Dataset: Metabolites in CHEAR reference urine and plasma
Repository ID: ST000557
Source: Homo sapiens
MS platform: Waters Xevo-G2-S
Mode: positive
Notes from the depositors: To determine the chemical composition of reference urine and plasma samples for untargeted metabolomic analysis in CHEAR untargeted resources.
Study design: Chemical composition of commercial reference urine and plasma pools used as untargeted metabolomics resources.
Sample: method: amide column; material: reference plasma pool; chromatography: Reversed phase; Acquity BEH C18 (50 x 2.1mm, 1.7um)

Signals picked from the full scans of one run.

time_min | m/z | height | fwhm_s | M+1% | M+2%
3.38 | 593.932 | 2.8e3 | 8 | - | -
3.40 | 734.971 | 4.8e3 | 11 | - | -
3.40 | 345.981 | 2.6e3 | 8 | - | -
3.40 | 390.984 | 1.8e3 | 7 | - | -
3.40 | 796.949 | 1.7e3 | 9 | - | -
3.42 | 346.009 | 8.7e3 | 10 | - | -
3.42 | 756.987 | 2.9e3 | 8 | - | -
3.46 | 132.077 | 7.7e3 | 7 | - | -
3.47 | 405.947 | 6.5e3 | 6 | - | -
3.49 | 473.944 | 2.1e3 | 8 | - | -
3.54 | 718.848 | 1.9e3 | 5 | - | -
3.56 | 582.862 | 2.3e3 | 6 | - | -
3.56 | 786.829 | 2.0e3 | 5 | - | -
3.58 | 158.964 | 3.1e3 | 20 | - | -
3.59 | 634.877 | 5.8e3 | 12 | - | -
3.59 | 770.851 | 5.6e3 | 9 | - | -
3.59 | 906.808 | 3.9e3 | 9 | - | -
3.59 | 804.848 | 2.0e3 | 4 | - | -
3.61 | 226.952 | 1.4e4 | 19 | - | -
3.61 | 430.913 | 8.2e3 | 14 | - | -
3.61 | 702.864 | 5.7e3 | 10 | 14 | -
3.61 | 974.819 | 4.4e3 | 10 | 14 | -
3.61 | 1110.792 | 3.1e3 | 8 | - | -
3.61 | 770.887 | 2.4e3 | 8 | - | -
3.61 | 838.809 | 2.1e3 | 9 | - | -
3.61 | 566.865 | 2.0e3 | 6 | - | -
3.63 | 498.900 | 6.3e3 | 11 | - | -
3.63 | 906.837 | 3.8e3 | 10 | - | -
3.63 | 838.826 | 3.1e3 | 8 | - | -
3.63 | 1042.802 | 3.0e3 | 9 | - | -
3.63 | 1178.787 | 2.0e3 | 8 | 26 | -
3.64 | 566.891 | 6.5e3 | 13 | - | -
3.64 | 974.798 | 2.5e3 | 11 | - | -
3.66 | 362.925 | 5.2e3 | 14 | - | -
3.66 | 702.889 | 2.8e3 | 11 | - | -
3.66 | 294.943 | 1.6e3 | 11 | - | -
3.69 | 634.899 | 2.3e3 | 5 | - | -
3.71 | 164.927 | 1.7e3 | 8 | - | -
3.73 | 865.889 | 2.1e3 | 14 | 21 | 32
3.73 | 933.862 | 1.8e3 | 16 | - | -
3.75 | 797.901 | 2.3e3 | 12 | 30 | -
3.77 | 593.935 | 4.1e3 | 14 | 17 | -
3.77 | 729.910 | 2.5e3 | 11 | 18 | -
3.78 | 593.924 | 3.2e3 | 8 | - | -
3.80 | 661.934 | 2.4e3 | 11 | - | -
3.82 | 457.960 | 7.7e3 | 8 | - | -
3.83 | 525.948 | 5.3e3 | 7 | 19 | -
3.88 | 389.975 | 1.1e4 | 8 | - | -
3.88 | 509.935 | 1.9e3 | 6 | - | -
3.90 | 756.962 | 3.3e3 | 6 | - | -
3.90 | 734.973 | 2.6e3 | 19 | - | -
3.94 | 191.041 | 4.8e3 | 9 | - | -
3.94 | 558.029 | 3.4e3 | 9 | - | -
3.97 | 492.077 | 3.7e3 | 10 | - | -
3.97 | 514.058 | 2.9e3 | 10 | 21 | -
3.99 | 130.050 | 1.6e4 | 12 | 5 | -
3.99 | 323.999 | 2.9e3 | 6 | - | -
4.00 | 367.991 | 9.1e3 | 28 | - | -
4.00 | 147.076 | 8.2e3 | 11 | - | -
4.00 | 625.099 | 1.9e3 | 8 | - | -
4.04 | 258.110 | 2.8e4 | 10 | 10 | 1
4.06 | 324.004 | 2.8e3 | 10 | - | -
4.08 | 347.010 | 3.2e3 | 5 | - | -
4.08 | 383.965 | 2.3e3 | 7 | - | -
4.09 | 712.989 | 4.2e3 | 10 | - | -
4.13 | 713.004 | 3.9e3 | 12 | - | -
4.13 | 692.003 | 2.1e3 | 5 | - | -
4.14 | 690.979 | 2.7e3 | 8 | - | -
4.16 | 302.019 | 6.1e3 | 10 | - | -
4.16 | 383.971 | 2.1e3 | 16 | - | -
4.19 | 1035.988 | 1.7e3 | 14 | - | -
4.21 | 788.993 | 6.5e3 | 8 | 23 | 8
4.21 | 344.015 | 2.7e3 | 21 | - | -
4.23 | 159.077 | 8.6e3 | 7 | - | -
4.23 | 176.102 | 6.3e3 | 8 | - | -
4.23 | 521.103 | 3.1e3 | 6 | - | -
4.23 | 1155.990 | 2.3e3 | 21 | - | -
4.23 | 323.998 | 1.7e3 | 23 | - | -
4.24 | 647.027 | 4.3e3 | 15 | - | -
4.24 | 692.016 | 3.8e3 | 23 | - | -
4.30 | 691.043 | 4.3e3 | 7 | - | -
4.30 | 1155.977 | 2.9e3 | 27 | - | -
4.31 | 347.015 | 4.8e3 | 13 | - | -
4.35 | 1134.005 | 3.7e3 | 11 | - | -
4.37 | 406.045 | 2.0e3 | 23 | - | -
4.38 | 691.012 | 1.2e4 | 55 | - | -
4.38 | 302.019 | 8.5e3 | 74 | - | -
4.40 | 1036.025 | 3.6e3 | 28 | - | -
4.40 | 728.978 | 1.7e3 | 23 | - | -
4.44 | 728.965 | 2.3e3 | 24 | - | -
4.45 | 443.983 | 4.9e3 | 19 | - | -
4.47 | 647.017 | 5.1e3 | 18 | - | -
4.50 | 383.967 | 3.5e3 | 34 | - | -
4.50 | 1134.015 | 2.4e3 | 10 | - | -
4.50 | 346.995 | 2.3e3 | 17 | - | -
4.50 | 258.032 | 1.7e3 | 35 | - | -
4.52 | 690.991 | 5.5e3 | 6 | - | -
4.54 | 712.999 | 2.2e3 | 9 | - | -
4.55 | 647.026 | 5.4e3 | 9 | - | -
4.59 | 344.014 | 2.6e3 | 13 | - | -
4.59 | 406.033 | 2.0e3 | 14 | - | -
4.60 | 1134.000 | 4.2e3 | 32 | 38 | -
4.60 | 692.007 | 3.3e3 | 18 | - | -
4.69 | 789.994 | 3.3e3 | 41 | - | -
4.69 | 712.995 | 2.2e3 | 14 | - | -
4.73 | 346.009 | 5.1e4 | 93 | - | -
4.73 | 810.982 | 1.7e3 | 6 | - | -
4.76 | 443.986 | 6.0e3 | 34 | - | -
4.76 | 647.022 | 4.9e3 | 11 | - | -
4.76 | 1155.972 | 3.0e3 | 17 | - | -
4.78 | 98.984 | 6.3e3 | 164 | - | -
4.80 | 347.012 | 7.0e3 | 59 | - | -
4.80 | 344.015 | 2.7e3 | 13 | - | -
4.80 | 1036.020 | 2.6e3 | 19 | - | -
4.81 | 788.942 | 2.0e3 | 12 | - | -
4.81 | 415.044 | 1.8e3 | 26 | - | -
4.83 | 788.952 | 2.8e3 | 13 | - | -
4.85 | 788.992 | 1.0e4 | 40 | - | -
4.85 | 317.058 | 2.5e3 | 5 | - | -
4.86 | 465.964 | 2.0e3 | 24 | - | -
4.88 | 137.988 | 4.0e3 | 98 | - | -
4.88 | 258.027 | 1.9e3 | 19 | - | -
4.90 | 1133.990 | 3.4e3 | 10 | - | -
4.91 | 406.041 | 2.4e3 | 40 | - | -
4.91 | 1133.971 | 2.3e3 | 13 | - | -
4.96 | 692.021 | 2.5e3 | 8 | - | -
5.00 | 789.030 | 2.2e3 | 19 | - | -
5.00 | 415.040 | 1.8e3 | 16 | - | -
5.09 | 1134.011 | 2.3e3 | 12 | - | -
5.09 | 317.058 | 1.7e3 | 13 | - | -
5.12 | 647.023 | 3.8e3 | 21 | - | -
5.12 | 383.965 | 2.1e3 | 28 | - | -
5.12 | 692.009 | 1.8e3 | 18 | - | -
5.16 | 788.988 | 7.9e3 | 27 | - | -
5.16 | 130.159 | 5.3e3 | 169 | - | -
5.17 | 351.011 | 2.5e3 | 29 | - | -
5.17 | 1133.977 | 2.0e3 | 10 | - | -
5.19 | 351.017 | 2.4e3 | 11 | - | -
5.19 | 415.048 | 1.7e3 | 13 | - | -
5.21 | 349.017 | 6.7e3 | 36 | - | -
5.21 | 367.988 | 3.1e3 | 25 | - | -
5.22 | 175.011 | 2.0e3 | 18 | - | -
5.27 | 465.963 | 1.7e3 | 6 | - | -
5.30 | 694.025 | 2.9e3 | 21 | 22 | 25
5.30 | 203.150 | 1.8e3 | 7 | - | -
5.31 | 344.013 | 2.7e3 | 33 | - | -
5.35 | 443.986 | 5.1e3 | 24 | - | -
5.35 | 104.107 | 2.3e3 | 78 | - | -
5.35 | 252.069 | 1.7e3 | 18 | - | -
5.36 | 358.979 | 2.4e3 | 22 | - | -
5.36 | 415.043 | 1.7e3 | 20 | - | -
5.38 | 144.982 | 1.9e3 | 51 | - | -
5.40 | 293.099 | 4.8e3 | 20 | - | -
5.43 | 788.996 | 4.5e3 | 13 | - | -
5.45 | 182.985 | 2.3e3 | 95 | - | -
5.45 | 124.087 | 2.1e3 | 9 | - | -
5.46 | 302.031 | 2.5e3 | 4 | - | -
5.50 | 788.964 | 3.0e3 | 5 | 27 | -
5.55 | 358.979 | 2.5e3 | 6 | - | -
5.57 | 302.022 | 4.2e3 | 14 | - | -
5.64 | 161.129 | 1.9e3 | 5 | - | -
5.66 | 170.092 | 2.8e4 | 7 | 8 | -
5.71 | 156.077 | 7.8e4 | 9 | 6 | -
5.71 | 501.081 | 3.7e3 | 7 | - | -
5.72 | 110.071 | 2.0e4 | 9 | - | -
5.72 | 189.135 | 1.9e3 | 7 | - | -
5.77 | 520.117 | 4.5e3 | 8 | - | -
5.79 | 175.119 | 1.0e5 | 10 | 7 | -
5.79 | 176.112 | 3.3e3 | 7 | - | -
5.79 | 158.091 | 2.2e3 | 10 | - | -
5.86 | 736.189 | 2.7e3 | 9 | 30 | -
5.86 | 252.071 | 1.7e3 | 14 | - | -
5.87 | 147.113 | 1.6e4 | 10 | - | -
5.89 | 130.086 | 1.6e4 | 9 | 6 | -
5.89 | 590.093 | 3.5e3 | 13 | - | -
5.89 | 84.081 | 2.6e3 | 11 | - | -
5.91 | 116.071 | 6.2e3 | 11 | - | -
5.93 | 133.097 | 3.4e3 | 10 | - | -
5.96 | 478.104 | 1.7e3 | 9 | 28 | -
6.03 | 789.001 | 2.1e3 | 5 | - | -
6.07 | 347.016 | 2.9e3 | 12 | - | -
6.07 | 349.012 | 2.3e3 | 15 | - | -
6.17 | 788.998 | 3.0e3 | 7 | 22 | -
6.20 | 104.107 | 2.3e3 | 68 | - | -
6.22 | 768.851 | 3.1e3 | 7 | - | -
6.22 | 769.365 | 1.9e3 | 5 | - | -
6.24 | 769.343 | 3.3e3 | 6 | 10 | -
6.26 | 367.991 | 1.9e3 | 21 | - | -
6.29 | 415.039 | 1.9e3 | 28 | - | -
6.31 | 691.016 | 1.7e3 | 20 | - | -
6.32 | 293.097 | 8.2e3 | 33 | - | -
6.34 | 367.988 | 2.8e3 | 6 | - | -
6.36 | 358.978 | 2.2e3 | 38 | - | -
6.39 | 302.016 | 4.2e3 | 16 | - | -
6.41 | 788.990 | 3.4e3 | 12 | - | -
6.41 | 252.067 | 1.9e3 | 31 | - | -
6.43 | 347.011 | 4.3e3 | 39 | - | -
6.44 | 349.020 | 2.0e3 | 33 | - | -
6.48 | 302.019 | 4.7e3 | 26 | - | -
6.48 | 443.987 | 3.8e3 | 41 | - | -
6.53 | 367.991 | 2.2e3 | 7 | - | -
6.62 | 347.007 | 2.7e3 | 19 | - | -
6.84 | 203.005 | 2.2e3 | 8 | - | -
6.84 | 443.982 | 2.1e3 | 6 | - | -
6.86 | 252.071 | 2.1e3 | 9 | - | -
6.87 | 606.331 | 2.0e3 | 8 | 71 | -
6.89 | 144.984 | 1.7e3 | 29 | - | -
6.94 | 110.021 | 4.2e3 | 12 | - | -
6.96 | 137.988 | 3.6e3 | 23 | - | -
6.98 | 182.984 | 7.4e3 | 11 | 8 | 6
6.98 | 141.959 | 3.8e3 | 12 | - | -
6.99 | 172.956 | 2.7e3 | 11 | - | -
7.01 | 202.999 | 6.5e3 | 20 | - | -
7.04 | 222.006 | 1.9e3 | 21 | - | -
7.04 | 455.003 | 1.6e3 | 9 | 34 | 28
7.08 | 82.537 | 1.8e3 | 20 | - | -
7.09 | 110.009 | 1.5e4 | 21 | - | -
7.09 | 225.991 | 3.8e3 | 9 | - | -
7.09 | 129.015 | 3.5e3 | 19 | - | -
7.11 | 94.045 | 2.9e4 | 22 | - | -
7.11 | 223.988 | 1.1e4 | 16 | - | -
7.11 | 170.041 | 9.9e3 | 20 | 20 | 13
7.11 | 94.546 | 6.7e3 | 22 | - | -
7.11 | 103.548 | 5.3e3 | 25 | - | -
7.11 | 242.994 | 4.4e3 | 10 | - | -
7.11 | 189.046 | 3.8e3 | 12 | 17 | -
7.11 | 225.987 | 3.6e3 | 16 | - | -
7.11 | 207.987 | 3.5e3 | 11 | - | -
7.11 | 111.010 | 3.0e3 | 13 | - | -
7.11 | 73.532 | 2.0e3 | 20 | - | -
7.13 | 151.035 | 4.5e4 | 22 | 19 | 16
7.13 | 224.990 | 3.5e3 | 18 | - | -
7.13 | 112.007 | 2.3e3 | 18 | - | -
7.15 | 95.044 | 4.6e3 | 22 | - | -
7.15 | 207.984 | 3.3e3 | 26 | - | -
7.15 | 154.013 | 2.7e3 | 19 | - | -
7.15 | 123.040 | 2.6e3 | 14 | - | -
7.15 | 275.961 | 2.5e3 | 12 | - | -
7.15 | 455.013 | 1.6e3 | 11 | - | -
7.17 | 275.955 | 2.9e3 | 10 | 25 | -
7.25 | 202.995 | 3.1e3 | 5 | - | -
7.27 | 123.044 | 1.9e3 | 13 | - | -
7.29 | 239.966 | 6.8e3 | 13 | - | -
7.35 | 168.017 | 3.1e3 | 6 | - | -
7.35 | 223.963 | 2.2e3 | 9 | - | -
7.44 | 111.537 | 1.0e4 | 42 | - | -
7.44 | 91.024 | 6.6e3 | 38 | - | -
7.46 | 102.034 | 5.0e4 | 43 | - | -
7.46 | 81.521 | 1.6e4 | 32 | - | -
7.46 | 214.917 | 9.0e3 | 28 | - | -
7.46 | 307.900 | 5.0e3 | 7 | - | -
7.46 | 171.991 | 1.8e3 | 6 | - | -
7.46 | 97.991 | 1.8e3 | 36 | - | -
7.48 | 125.986 | 6.5e4 | 42 | 3 | -
7.48 | 167.013 | 6.0e4 | 43 | - | -
7.48 | 122.547 | 6.6e3 | 45 | - | -
7.48 | 274.953 | 3.1e3 | 8 | - | -
7.48 | 515.860 | 2.4e3 | 9 | - | -
7.48 | 391.868 | 2.0e3 | 13 | - | -
7.48 | 214.457 | 1.9e3 | 16 | - | -
7.49 | 255.944 | 2.6e4 | 34 | 7 | 2
7.49 | 186.019 | 6.9e3 | 41 | - | -
7.49 | 385.901 | 5.6e3 | 20 | 11 | -
7.49 | 391.859 | 3.2e3 | 19 | - | -
7.49 | 348.931 | 2.1e3 | 12 | - | -
7.51 | 90.526 | 3.1e3 | 38 | - | -
7.51 | 100.527 | 2.7e3 | 32 | - | -
7.51 | 470.990 | 1.9e3 | 32 | - | -
7.53 | 218.975 | 6.8e3 | 13 | - | -
7.53 | 102.535 | 5.5e3 | 31 | - | -
7.53 | 169.991 | 3.4e3 | 37 | - | -
7.56 | 144.991 | 7.2e3 | 41 | - | -
7.56 | 218.988 | 3.2e3 | 5 | - | -
7.56 | 149.478 | 3.2e3 | 38 | - | -
7.56 | 348.944 | 1.7e3 | 13 | - | -
7.58 | 184.003 | 1.8e3 | 27 | - | -
7.61 | 223.957 | 1.8e3 | 6 | - | -
7.61 | 296.972 | 1.8e3 | 23 | - | -
7.61 | 126.987 | 1.8e3 | 12 | - | -
7.63 | 470.984 | 1.6e3 | 16 | - | -
7.66 | 348.936 | 2.2e3 | 20 | - | -
7.71 | 223.963 | 3.2e3 | 18 | - | -
7.71 | 149.482 | 2.1e3 | 7 | - | -
7.73 | 121.040 | 2.0e3 | 43 | - | -
7.73 | 237.985 | 1.8e3 | 21 | - | -
7.77 | 385.902 | 3.7e3 | 13 | - | -
7.77 | 252.069 | 2.0e3 | 67 | - | -
7.79 | 218.978 | 7.5e3 | 20 | - | -
7.79 | 177.957 | 3.7e3 | 38 | - | -
7.84 | 218.973 | 4.8e3 | 8 | - | -
7.85 | 182.987 | 2.1e3 | 9 | - | -
7.85 | 223.959 | 1.9e3 | 11 | - | -
7.85 | 237.979 | 1.9e3 | 5 | - | -
7.89 | 307.915 | 4.9e3 | 8 | - | -
7.89 | 348.933 | 2.3e3 | 12 | - | -
7.95 | 141.958 | 1.7e3 | 14 | - | -
7.97 | 346.011 | 3.2e3 | 8 | - | -
7.99 | 137.988 | 1.7e3 | 13 | - | -
